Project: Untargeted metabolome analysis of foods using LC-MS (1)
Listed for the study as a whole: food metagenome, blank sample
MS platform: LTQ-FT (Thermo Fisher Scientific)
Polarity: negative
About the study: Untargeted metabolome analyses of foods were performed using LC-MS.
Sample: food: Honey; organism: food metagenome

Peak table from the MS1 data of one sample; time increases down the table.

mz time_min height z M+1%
394.578 12.99 8.2e4 - -
457.115 12.99 8.0e4 - -
665.205 12.99 7.8e4 1 32
460.338 12.99 6.1e4 - -
267.070 13.02 2.2e5 - -
339.091 13.02 2.1e5 1 18
429.121 13.02 2.0e5 1 18
295.065 13.02 2.0e5 1 16
577.155 13.02 1.7e5 1 25
327.091 13.02 1.6e5 - -
962.236 13.02 1.5e5 - -
562.069 13.02 1.4e5 - -
562.948 13.02 1.4e5 - -
483.130 13.02 1.3e5 1 25
967.409 13.02 1.3e5 - -
519.208 13.02 1.3e5 - -
517.715 13.02 1.3e5 - -
504.159 13.02 1.1e5 - -
561.193 13.02 1.0e5 - -
283.065 13.02 9.7e4 - -
560.319 13.02 9.3e4 - -
846.062 13.02 8.4e4 1 85
481.132 13.02 7.8e4 - -
635.159 13.02 6.6e4 - -
663.189 13.02 6.1e4 - -
518.461 13.02 6.1e4 - -
645.179 13.02 6.0e4 - -
966.111 13.02 6.0e4 - -
615.787 13.02 5.9e4 - -
613.687 13.02 5.6e4 - -
423.110 13.02 5.4e4 - -
841.119 13.02 5.0e4 - -
385.095 13.05 2.4e5 - -
843.090 13.05 1.7e5 - -
964.816 13.05 1.7e5 - -
309.080 13.05 1.6e5 - -
614.735 13.05 1.4e5 - -
750.198 13.05 1.4e5 - -
711.209 13.05 1.4e5 1 32
612.642 13.05 1.3e5 - -
789.141 13.05 1.2e5 - -
747.084 13.05 1.1e5 - -
591.170 13.05 1.1e5 1 32
225.058 13.05 1.1e5 - -
1124.101 13.05 1.1e5 - -
439.081 13.05 1.1e5 - -
1120.601 13.05 1.1e5 - -
677.016 13.05 1.1e5 - -
959.670 13.05 1.1e5 - -
748.638 13.05 1.0e5 - -
675.745 13.05 9.7e4 - -
516.971 13.05 9.7e4 - -
1127.623 13.05 9.5e4 - -
843.247 13.05 9.5e4 - -
563.830 13.05 9.4e4 - -
1122.348 13.05 9.4e4 - -
673.217 13.05 9.2e4 - -
281.086 13.05 8.8e4 - -
781.189 13.05 8.1e4 - -
445.115 13.05 8.0e4 - -
773.184 13.05 6.8e4 - -
839.158 13.05 6.7e4 - -
483.718 13.05 6.5e4 - -
671.960 13.05 6.5e4 - -
1343.865 13.05 6.1e4 - -
593.149 13.05 5.9e4 - -
619.164 13.05 5.8e4 - -
377.106 13.05 5.8e4 - -
1348.901 13.05 5.4e4 - -
518.834 13.05 5.4e4 - -
479.849 13.05 5.4e4 - -
359.072 13.05 5.3e4 - -
355.085 13.05 5.3e4 - -
179.055 13.08 3.8e5 - -
681.199 13.08 2.2e5 1 32
727.203 13.08 1.5e5 1 22
613.801 13.08 1.4e5 - -
690.524 13.08 1.3e5 - -
889.250 13.08 1.0e5 1 33
620.232 13.08 9.6e4 1 34
424.945 13.08 7.5e4 - -
679.184 13.08 5.5e4 - -
255.071 13.11 5.2e5 - -
381.100 13.11 1.4e5 - -
393.100 13.11 1.1e5 - -
943.236 13.11 6.8e4 - -
293.086 13.11 5.3e4 - -
437.126 13.11 5.1e4 - -
375.067 13.11 5.0e4 - -
297.081 13.14 2.1e5 1 13
552.420 13.14 1.1e5 - -
613.809 13.14 1.1e5 - -
547.145 13.14 8.7e4 - -
395.116 13.14 6.9e4 - -
473.146 13.14 6.4e4 - -
401.126 13.14 5.9e4 - -
502.196 13.14 5.5e4 - -
1353.979 13.14 5.5e4 - -
935.231 13.14 5.1e4 - -
560.756 13.14 5.0e4 - -
225.060 13.16 2.6e6 - -
223.045 13.16 1.9e5 - -
305.085 13.16 1.0e5 - -
449.125 13.16 7.8e4 - -
460.347 13.16 6.2e4 - -
455.136 13.16 5.6e4 - -
690.501 13.19 1.6e5 - -
225.058 13.19 1.1e5 - -
251.076 13.19 1.0e5 - -
610.564 13.19 8.4e4 - -
601.131 13.19 7.2e4 1 32
613.782 13.22 1.4e5 - -
552.405 13.22 9.6e4 - -
394.580 13.22 6.9e4 - -
424.929 13.22 6.6e4 - -
1125.859 13.22 6.5e4 - -
920.660 13.22 6.2e4 - -
482.098 13.22 5.5e4 - -
460.339 13.22 5.5e4 - -
502.187 13.22 5.0e4 - -
552.412 13.27 8.5e4 - -
383.116 13.27 6.3e4 - -
255.071 13.30 3.4e5 - -
397.095 13.30 1.9e5 - -
223.045 13.30 1.7e5 - -
305.086 13.30 1.1e5 - -
333.080 13.30 1.0e5 1 20
215.032 13.30 8.8e4 - -
359.072 13.30 5.1e4 - -
351.090 13.33 4.7e5 1 15
399.111 13.33 2.4e5 - -
443.136 13.33 2.3e5 1 18
467.136 13.33 1.8e5 1 22
513.140 13.33 1.5e5 1 19
531.150 13.33 1.2e5 1 28
613.811 13.33 1.1e5 - -
789.178 13.33 8.3e4 - -
413.126 13.33 8.3e4 - -
607.165 13.33 7.5e4 1 19
465.120 13.33 6.2e4 - -
497.146 13.33 5.3e4 - -
675.189 13.35 9.8e4 1 25
354.073 13.35 9.6e4 1 23
335.096 13.35 8.8e4 - -
1181.356 13.35 7.2e4 1 59
427.105 13.35 6.2e4 - -
177.039 13.35 5.4e4 - -
287.075 13.35 5.2e4 - -
225.060 13.38 2.5e6 1 7
677.204 13.38 4.9e5 1 25
179.055 13.38 3.2e5 - -
468.131 13.38 2.0e5 - -
1019.309 13.38 1.9e5 1 51
630.180 13.38 1.4e5 - -
839.252 13.38 1.4e5 1 31
381.100 13.38 1.3e5 1 23
424.933 13.38 6.9e4 - -
632.196 13.41 1.0e6 1 23
515.156 13.41 5.7e5 1 18
470.147 13.41 5.6e5 1 17
290.086 13.41 4.4e5 1 12
794.243 13.41 4.0e5 1 27
353.106 13.41 2.6e5 - -
515.119 13.41 2.3e5 1 14
857.263 13.41 2.0e5 1 34
614.186 13.41 9.6e4 - -
956.290 13.41 8.4e4 1 64
587.175 13.41 7.3e4 - -
425.126 13.41 6.4e4 - -
695.215 13.41 6.3e4 - -
453.120 13.41 6.1e4 - -
424.937 13.41 5.5e4 - -
974.301 13.41 5.4e4 - -
353.070 13.44 9.8e5 - -
677.168 13.44 2.0e5 1 24
857.226 13.44 2.0e5 1 33
593.186 13.44 1.5e5 - -
452.136 13.44 1.3e5 - -
533.130 13.44 1.2e5 - -
696.181 13.44 8.1e4 - -
552.402 13.44 8.0e4 - -
704.215 13.44 7.1e4 - -
542.166 13.44 6.9e4 - -
487.125 13.44 5.9e4 - -
920.647 13.44 5.9e4 - -
383.116 13.44 5.5e4 - -
1019.273 13.44 5.4e4 - -
637.174 13.47 1.1e5 - -
674.205 13.47 8.0e4 - -
767.196 13.47 5.8e4 - -
191.018 13.50 9.0e4 - -
441.121 13.50 7.0e4 - -
552.390 13.50 6.0e4 - -
191.019 13.53 1.1e5 - -
342.117 13.53 7.2e4 - -
633.206 13.53 6.1e4 - -
695.178 13.56 3.1e5 - -
621.180 13.56 1.5e5 1 20
522.177 13.56 1.2e5 1 25
459.131 13.56 9.2e4 - -
789.129 13.56 7.5e4 - -
279.070 13.56 6.0e4 - -
684.226 13.59 1.4e5 1 36
783.227 13.59 5.2e4 - -
613.762 13.68 1.0e5 - -
690.484 13.68 9.6e4 - -
789.116 13.68 7.6e4 - -
324.099 13.73 7.9e4 1 22
388.114 13.87 1.2e5 - -
613.752 13.87 8.0e4 - -
690.472 13.87 7.8e4 - -
892.269 13.87 6.4e4 - -
789.102 13.87 6.3e4 - -
381.100 13.87 6.1e4 - -
539.132 13.90 9.2e4 - -
377.082 13.93 7.5e4 1 23
225.060 13.96 1.8e6 - -
387.111 13.96 9.4e5 - -
305.086 13.96 8.9e4 - -
690.493 13.96 8.0e4 - -
549.160 13.99 2.7e6 - -
399.111 13.99 2.1e5 - -
225.060 14.02 2.0e6 - -
255.071 14.02 1.3e5 - -
579.171 14.02 9.6e4 - -
551.165 14.02 8.1e4 1 27
552.388 14.02 5.0e4 - -
504.160 14.05 1.2e5 - -
613.772 14.05 1.0e5 - -
690.482 14.05 8.6e4 - -
789.129 14.05 7.4e4 - -
552.397 14.05 6.9e4 - -
812.253 14.05 6.2e4 - -
308.096 14.05 5.3e4 - -
223.045 14.08 5.4e4 - -
632.196 14.13 1.6e5 1 30
255.071 14.13 1.1e5 - -
394.574 14.13 5.6e4 - -
424.925 14.13 5.6e4 - -
1053.314 14.16 9.1e4 - -
684.218 14.16 6.4e4 - -
470.147 14.20 2.8e5 1 18
711.209 14.20 1.6e5 - -
537.161 14.20 8.8e4 - -
369.100 14.23 4.6e6 - -
729.219 14.23 2.7e5 1 30
891.266 14.23 2.0e5 - -
226.064 14.23 1.0e5 - -
845.262 14.29 1.0e5 1 37
613.754 14.29 7.2e4 - -
683.215 14.32 2.6e5 - -
974.301 14.32 5.0e4 1 38
503.156 14.41 6.3e5 - -
550.164 14.41 5.0e5 - -
397.095 14.41 3.0e5 - -
405.121 14.41 2.2e5 - -
269.086 14.41 1.8e5 - -
411.111 14.41 1.4e5 1 21
699.209 14.41 6.7e4 1 25
601.131 14.44 5.9e4 - -
613.785 14.47 5.9e4 - -
690.490 14.52 7.8e4 - -
613.772 14.52 7.4e4 - -
432.140 14.52 6.9e4 - -
789.126 14.55 5.6e4 - -
593.186 14.65 3.1e5 - -
226.064 14.65 9.0e4 - -
690.526 14.65 7.6e4 - -
613.802 14.65 7.4e4 - -
371.106 14.65 6.7e4 - -
789.169 14.65 5.5e4 - -
431.136 14.71 4.4e5 - -
439.081 14.71 8.1e4 - -
369.100 14.74 5.2e6 - -
594.189 14.74 7.2e4 - -
413.126 14.81 2.6e5 1 17
371.105 14.81 9.0e4 - -
225.060 14.84 1.5e6 - -
693.199 14.84 5.0e5 1 25
613.772 14.89 6.4e4 - -
690.491 14.92 6.3e4 - -
613.788 14.98 8.3e4 - -
789.152 14.98 5.9e4 - -
690.513 15.01 9.0e4 - -
613.793 15.01 8.5e4 - -
371.106 15.01 6.6e4 - -
552.414 15.01 5.8e4 - -
424.936 15.01 5.1e4 - -
226.064 15.08 8.8e4 - -
371.105 15.11 9.7e4 1 17
369.094 15.11 5.7e4 1 26
369.100 15.21 6.0e6 1 11
225.060 15.21 1.3e6 - -
323.096 15.24 7.0e5 - -
613.802 15.24 6.2e4 - -
789.171 15.24 5.5e4 - -
690.529 15.27 7.8e4 - -
552.430 15.27 5.2e4 - -
226.064 15.30 7.7e4 - -
179.055 15.33 2.2e5 - -
429.121 15.33 5.5e4 1 22
613.821 15.36 6.1e4 - -
690.544 15.49 6.0e4 - -
552.422 15.55 5.0e4 - -
225.060 15.58 1.1e6 - -
369.100 15.62 6.3e6 - -
399.111 15.65 1.4e5 - -
367.085 15.65 7.5e4 - -
690.517 15.68 5.9e4 - -
613.801 15.68 5.6e4 - -
179.055 15.71 2.3e5 - -
613.794 15.71 5.8e4 - -
1035.303 15.71 5.2e4 1 39
225.060 15.74 1.1e6 - -
269.086 15.77 5.4e4 - -
399.111 15.96 1.1e5 - -
613.784 15.96 6.0e4 - -
690.507 16.06 6.7e4 - -
179.055 16.09 1.9e5 - -
225.060 16.12 8.6e5 - -
613.801 16.15 6.2e4 - -
369.100 16.25 5.5e6 - -
690.495 16.29 5.2e4 - -
1197.350 16.45 5.0e4 1 55
371.105 16.64 7.4e4 - -
226.064 16.64 5.3e4 - -
690.527 16.72 5.0e4 - -
179.055 16.75 1.7e5 - -
369.100 17.01 4.8e6 - -
225.060 17.01 7.4e5 1 6
411.110 17.01 6.7e4 - -
179.055 17.38 1.7e5 - -
225.060 17.72 6.6e5 1 6
179.055 17.72 1.5e5 - -
179.055 17.86 1.4e5 1 8
179.055 18.06 1.4e5 - -
225.060 18.52 5.7e5 1 7
269.086 18.62 9.6e4 1 29
431.136 18.65 1.3e5 1 18
593.185 18.65 1.0e5 1 23
499.161 18.65 9.6e4 1 16
413.126 18.68 4.3e5 1 15
269.086 18.68 3.6e5 1 8
225.060 18.68 2.6e5 - -
773.184 18.72 1.5e5 1 24
935.232 18.72 1.0e5 1 30
695.178 18.72 9.3e4 1 22
611.136 18.72 5.9e4 - -
632.196 18.72 5.0e4 - -
515.119 18.72 5.0e4 1 18
441.120 18.72 5.0e4 1 17
586.181 18.75 2.3e5 1 25
622.190 18.75 1.3e5 1 24
726.234 18.75 1.2e5 1 30
470.147 18.75 7.4e4 1 21
633.206 18.75 6.1e4 - -
308.096 18.75 5.9e4 - -
685.236 18.78 3.7e5 1 29
342.117 18.78 3.1e5 1 14
504.167 18.78 1.3e5 1 20
471.157 18.78 6.9e4 - -
846.273 18.78 6.2e4 - -
684.225 18.82 2.3e5 1 14
522.177 18.85 1.9e5 1 23
360.127 18.88 1.1e5 1 16
225.060 19.13 4.1e5 - -
179.055 19.24 1.4e5 - -
397.095 19.31 6.2e4 - -
351.090 19.38 5.2e4 - -
225.060 19.52 4.8e5 1 5
459.130 19.89 1.0e5 1 22
621.179 19.92 9.0e4 1 25
179.055 20.14 1.2e5 1 9
179.055 20.22 1.4e5 1 8
179.056 20.29 9.1e4 - -
561.186 20.29 5.6e4 1 23
225.060 20.47 4.0e5 1 7
179.055 20.54 1.4e5 - -
225.060 20.58 4.4e5 1 7
179.056 20.69 8.7e4 1 13
225.060 20.83 4.3e5 1 6
179.056 20.83 1.0e5 1 11
225.060 20.95 4.3e5 1 7
179.055 21.19 1.4e5 - -
179.056 21.38 8.5e4 - -
225.060 21.91 3.6e5 1 6
179.056 21.94 7.1e4 1 16
179.055 22.05 1.3e5 1 9
179.056 22.35 7.5e4 - -
225.060 22.50 3.6e5 - -
179.055 22.92 6.6e4 - -
179.056 23.15 7.4e4 - -
179.055 23.42 1.2e5 - -
179.055 23.53 1.0e5 - -
225.060 23.68 3.1e5 - -
179.055 23.72 1.1e5 - -
225.060 23.76 2.3e5 - -
179.055 23.99 1.1e5 1 9
179.055 24.10 5.7e4 1 17
493.114 24.41 1.1e5 1 17
